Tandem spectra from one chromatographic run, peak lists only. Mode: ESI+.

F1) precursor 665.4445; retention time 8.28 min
strong (>30%): 665.4417
weak (<5%): 184.0728 246.9331 253.0881 516.3670 603.3967 604.4080

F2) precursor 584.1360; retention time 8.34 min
strong (>30%): 510.1839 546.1605 548.1580
medium (5-30%): 184.0721 474.2064 512.1818 584.1357
weak (<5%): 84.0882 320.1805 330.1642 348.1735 385.6593 456.1732 458.1645 492.1669

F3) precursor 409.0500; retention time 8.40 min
strong (>30%): 95.0851 107.0845 109.1002 121.1001 123.1160 133.1007 135.0795 137.0955 145.0999 149.0950 173.1317 187.1108 193.1210 199.1464 213.1264 255.1364 261.1079 363.1937 373.1584 373.1996 391.1855 391.2248

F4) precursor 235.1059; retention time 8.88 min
strong (>30%): 151.0386 235.1056
medium (5-30%): 111.0532
weak (<5%): 152.0419

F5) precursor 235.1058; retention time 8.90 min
strong (>30%): 151.0386 235.1055
medium (5-30%): 111.0532
weak (<5%): 152.0418

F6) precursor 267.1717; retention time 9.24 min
strong (>30%): 267.1742
medium (5-30%): 95.0852 98.9837 109.1009 121.1010 139.1108 165.0909 183.1167 209.1329 221.1326 225.1274 235.1695 239.1062 239.1425 239.1790 249.1318 249.1480 249.1639 249.1813
weak (<5%): 133.1008 207.1166 211.1115

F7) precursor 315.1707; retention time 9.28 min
strong (>30%): 154.1082 170.0853 315.1705
medium (5-30%): 153.1021 171.0889
weak (<5%): 114.9610 155.1118 181.0864 186.1646

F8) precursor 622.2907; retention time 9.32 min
strong (>30%): 524.3111 622.2879
medium (5-30%): 184.0726 488.2891 506.3003 604.2759
weak (<5%): 156.1010 432.2638 450.2760 518.3807 530.2432 578.4020 586.2639

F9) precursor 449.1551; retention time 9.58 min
strong (>30%): 421.1325 426.1378 444.1485
medium (5-30%): 155.0097 313.2734 403.1215 408.1257 449.1537
weak (<5%): 95.0852 109.1008 121.1006 123.1167 136.9993 137.0587 145.1009 149.0960 193.0252 211.0354 243.0468 383.0976 385.1141 445.1654

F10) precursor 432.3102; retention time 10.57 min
strong (>30%): 179.1425 192.1376 414.2987 432.3045
medium (5-30%): 95.0483 98.0956 109.1003 121.0999 127.0741 133.0853 149.1316 151.1107 189.1626 193.1213 213.1619 231.1724 285.2191 290.2088 303.2315 320.2567 338.2673 396.2907

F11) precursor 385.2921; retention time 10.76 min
strong (>30%): 385.1430 385.2906
medium (5-30%): 385.0594
weak (<5%): 383.9972 384.1353 384.3213

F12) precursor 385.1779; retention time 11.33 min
strong (>30%): 385.1366 385.1801 385.2906
weak (<5%): 383.9987 384.1324 384.3254 384.4174

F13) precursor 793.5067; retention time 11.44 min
strong (>30%): 323.0851 367.1107 385.2905 457.3478 793.5151
medium (5-30%): 279.0588 313.2384 323.2536 351.2868 367.2792 395.3120 399.3070 413.3210 429.3162 443.3326 465.2586 473.3413 481.2759 487.3593 493.2864 501.3746 535.3152

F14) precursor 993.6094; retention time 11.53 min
strong (>30%): 993.6061
medium (5-30%): 313.2348 481.2728 535.3209 681.3682 735.4060
weak (<5%): 110.0301 111.8653 209.0803 214.8948 227.1997 382.7118 417.0511 420.1233 473.0204 476.9153 496.0603 607.6890 666.5539 790.5167 899.2154 933.5621

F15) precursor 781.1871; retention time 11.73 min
strong (>30%): 781.1833
medium (5-30%): 116.0875 147.8645 323.1169 366.8254 469.2190 495.1637 496.2834 571.1954 643.1884

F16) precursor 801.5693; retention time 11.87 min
strong (>30%): 801.5667

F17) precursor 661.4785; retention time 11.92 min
strong (>30%): 355.2801 661.4724
medium (5-30%): 235.0328 279.0576 311.2546 385.2909 391.2197 413.3218 421.2640 435.2448 465.2583 479.2705 489.3535 493.2881 574.4395
weak (<5%): 146.9809 191.0073 195.0988 323.2535 399.3040 405.2195 643.4553

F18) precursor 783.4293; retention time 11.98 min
strong (>30%): 555.2181 783.4254
medium (5-30%): 270.9847 273.1786 556.2216
weak (<5%): 288.9956 329.0262

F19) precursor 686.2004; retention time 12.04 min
strong (>30%): 91.0565 239.0939 359.0267 360.0268 361.0245
medium (5-30%): 114.0725 149.0432 167.0542 221.0843 225.0413 240.0930 241.0907 285.0078 299.0592 300.0586 301.0571 355.0663 356.0659 357.0662 420.9886 429.0839 431.0811

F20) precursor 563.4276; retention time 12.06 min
strong (>30%): 563.4258
medium (5-30%): 311.1449
weak (<5%): 312.1490

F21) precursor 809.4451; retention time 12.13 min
strong (>30%): 555.2175 581.2328 809.4399
medium (5-30%): 270.9844 273.1788 299.1948 329.0260 556.2218
weak (<5%): 230.9932 249.0046 288.9947 582.2360

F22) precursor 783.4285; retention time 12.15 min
strong (>30%): 555.2177 783.4249
medium (5-30%): 270.9844 273.1786 329.0260 556.2209
weak (<5%): 288.9946 557.2179

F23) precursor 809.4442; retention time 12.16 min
strong (>30%): 555.2184 581.2338 809.4403
medium (5-30%): 270.9848 273.1797 299.1941 329.0268 556.2219 582.2353
weak (<5%): 230.9908 288.9947

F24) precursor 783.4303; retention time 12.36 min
strong (>30%): 555.2189 783.4262
medium (5-30%): 270.9853 273.1794 556.2220
weak (<5%): 329.0256

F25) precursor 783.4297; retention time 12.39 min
strong (>30%): 555.2182 783.4254
medium (5-30%): 270.9848 273.1787 556.2216
weak (<5%): 329.0266

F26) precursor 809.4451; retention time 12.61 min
strong (>30%): 555.2180 581.2335 809.4402
medium (5-30%): 270.9847 273.1785 299.1937 329.0257 556.2198
weak (<5%): 230.9931 288.9962 582.2341

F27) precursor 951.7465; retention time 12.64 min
strong (>30%): 951.7410
weak (<5%): 177.1470 343.0229 471.8108 486.4307 703.9723 751.5567 875.8011 911.0887 920.0720

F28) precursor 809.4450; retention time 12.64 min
strong (>30%): 555.2186 581.2339 809.4416
medium (5-30%): 270.9848 273.1794 299.1944 329.0248 556.2225 582.2364
weak (<5%): 230.9931 288.9952

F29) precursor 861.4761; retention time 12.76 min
strong (>30%): 583.2495 605.2333 861.4683
medium (5-30%): 270.9840 301.2097 323.1939 329.0255 555.2132
weak (<5%): 182.8412 265.1544 288.9956 365.2543 497.8692

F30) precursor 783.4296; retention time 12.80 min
strong (>30%): 555.2181 783.4249
medium (5-30%): 270.9845 273.1793 285.2410 286.2444 329.0268
weak (<5%): 288.9944 307.2238 311.2551 312.2597 453.2778 555.3895 557.4038

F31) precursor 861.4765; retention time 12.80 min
strong (>30%): 583.2484 605.2330 861.4669
medium (5-30%): 270.9842 301.2080 323.1934 329.0256 555.2188
weak (<5%): 55.9046 115.9510 133.0591 155.0133 171.9199 212.7956 241.8948 251.2886 456.7440 561.2615 612.0170 653.8317 686.8309 803.3760

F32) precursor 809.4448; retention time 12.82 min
strong (>30%): 555.2183 581.2338 809.4408
medium (5-30%): 270.9845 273.1793 299.1938 329.0257
weak (<5%): 230.9923 288.9947 453.2764 556.2193 582.2288

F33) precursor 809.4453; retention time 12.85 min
strong (>30%): 555.2183 581.2340 809.4414
medium (5-30%): 270.9845 273.1788 299.1941 329.0265
weak (<5%): 230.9917 288.9948 556.2156 582.2286 583.2415

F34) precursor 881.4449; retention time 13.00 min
strong (>30%): 603.2178 605.2330 881.4418
medium (5-30%): 270.9846 288.9951 321.1781 323.1939 329.0261 367.1103 604.2206
weak (<5%): 230.9928 323.0853 487.3536 501.2708 606.2315

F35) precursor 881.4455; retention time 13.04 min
strong (>30%): 603.2175 605.2331 881.4393
medium (5-30%): 270.9846 288.9958 321.1784 323.1941 329.0262 367.1127 604.2231
weak (<5%): 260.7653 323.0859 411.1369 487.3577 501.2787 606.2328

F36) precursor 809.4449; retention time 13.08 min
strong (>30%): 555.2183 581.2332 809.4405
medium (5-30%): 270.9840 273.1794 299.1944 329.0274
weak (<5%): 73.9330 87.8712 94.8790 105.8956 157.9617 266.0970 288.9949 328.8240 476.4319 538.9854 583.4217 688.0836 691.1608 735.8298 780.7720

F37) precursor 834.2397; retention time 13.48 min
strong (>30%): 167.0546 239.0938 299.0602 300.0618 301.0576 355.0685 356.0687 357.0653 359.0269
medium (5-30%): 91.0566 114.0727 149.0441 221.0831 225.0421 240.0942 241.0903 285.0069 303.0201 344.9734 360.0267 361.0254 373.0789

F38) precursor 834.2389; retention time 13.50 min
strong (>30%): 167.0548 239.0938 299.0605 300.0612 301.0583 355.0682 356.0692 357.0665 359.0266
medium (5-30%): 91.0567 149.0443 221.0837 225.0419 240.0951 241.0909 285.0076 303.0188 346.9731 360.0279 361.0258 373.0781 375.0769

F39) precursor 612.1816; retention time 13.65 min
strong (>30%): 91.0568 239.0940 299.0606 355.0683 356.0686 357.0663
medium (5-30%): 114.0726 167.0546 221.0834 240.0947 241.0909 270.9751 285.0079 287.0090 300.0608 301.0579 303.0182 305.0185 373.0782 374.0785 375.0767 420.9910

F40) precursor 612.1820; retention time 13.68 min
strong (>30%): 91.0567 239.0939 299.0602 301.0581 355.0683 356.0687 357.0662
medium (5-30%): 114.0727 149.0441 167.0546 221.0830 240.0944 241.0909 285.0081 287.0093 300.0605 303.0189 305.0176 373.0783 375.0765 417.0327 420.9917

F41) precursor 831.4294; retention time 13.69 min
strong (>30%): 555.2179 603.2177 831.4242
medium (5-30%): 239.0936 270.9846 273.1784 299.0600 321.1786 329.0263 355.0681 556.2216 604.2209
weak (<5%): 167.0552 288.9941 359.0244 501.2765

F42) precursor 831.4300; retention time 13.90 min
strong (>30%): 555.2185 603.2182 831.4229
medium (5-30%): 270.9844 273.1780 321.1791 329.0271 453.2133 579.3528
weak (<5%): 76.0584 82.8855 96.0392 102.9192 196.0213 265.1306 308.7030 422.7360 433.6739 451.0031 469.2438 603.1335

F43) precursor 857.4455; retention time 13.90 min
strong (>30%): 555.2188 857.4404
medium (5-30%): 270.9845 329.0226 347.1934 629.2325
weak (<5%): 60.9276 83.0121 85.0579 85.8879 99.0156 151.8548 165.0318 172.0344 212.1360 250.2950 260.1013 300.7042 466.8263 602.2586 712.9238 760.2779

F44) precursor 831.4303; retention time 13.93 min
strong (>30%): 555.2182 603.2180 831.4208
medium (5-30%): 198.9741 270.9848 273.1782 283.0173 321.1783 329.0266 556.2217 604.2209
weak (<5%): 288.9960 355.2206 501.2714

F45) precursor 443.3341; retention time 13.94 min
strong (>30%): 443.3327
medium (5-30%): 90.9761 158.9629 185.0305 290.2472 341.2644 385.1772
weak (<5%): 59.0761 94.8646 133.0192 136.9552 177.9152 196.0168 203.8664 212.9387 218.1417 225.8031 243.1412 322.0943 360.3313 365.0871 439.6671

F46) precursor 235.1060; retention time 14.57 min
strong (>30%): 151.0384 235.1046
medium (5-30%): 111.0531
weak (<5%): 113.9636 119.0844 151.0743 161.0954 175.0742 175.1103 177.0909 179.1060 189.0899 189.1260 189.1622 193.0848 193.1211 203.0692 207.0531 207.1005 217.0843 217.1214 217.1586

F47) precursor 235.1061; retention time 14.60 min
strong (>30%): 151.0383 235.1042
medium (5-30%): 111.0530
weak (<5%): 147.1157 151.0744 161.0950 171.1157 175.0735 175.1108 177.0889 179.0690 179.1053 189.0889 189.1267 193.0846 193.1211 207.0525 207.0998 211.9264 217.0845 217.1206 217.1572

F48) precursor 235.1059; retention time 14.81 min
strong (>30%): 151.0384 235.1053
medium (5-30%): 111.0530 217.1210
weak (<5%): 119.0855 121.0172 151.0748 161.0582 161.0955 165.0903 175.0743 175.1119 175.1478 177.0909 179.1064 189.0906 189.1268 193.0854 207.0535 207.0998 211.9268 217.0844

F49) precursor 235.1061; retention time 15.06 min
strong (>30%): 151.0384 235.1044
medium (5-30%): 111.0530
weak (<5%): 147.0795 147.1165 151.0745 161.0954 161.1319 165.0897 175.0743 175.1106 175.1480 179.1053 189.0892 189.1264 193.0849 193.1211 207.1005 207.1369 217.0852 217.1213 217.1585

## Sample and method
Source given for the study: environmental samples
MS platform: LTQ Orbitrap Elite
This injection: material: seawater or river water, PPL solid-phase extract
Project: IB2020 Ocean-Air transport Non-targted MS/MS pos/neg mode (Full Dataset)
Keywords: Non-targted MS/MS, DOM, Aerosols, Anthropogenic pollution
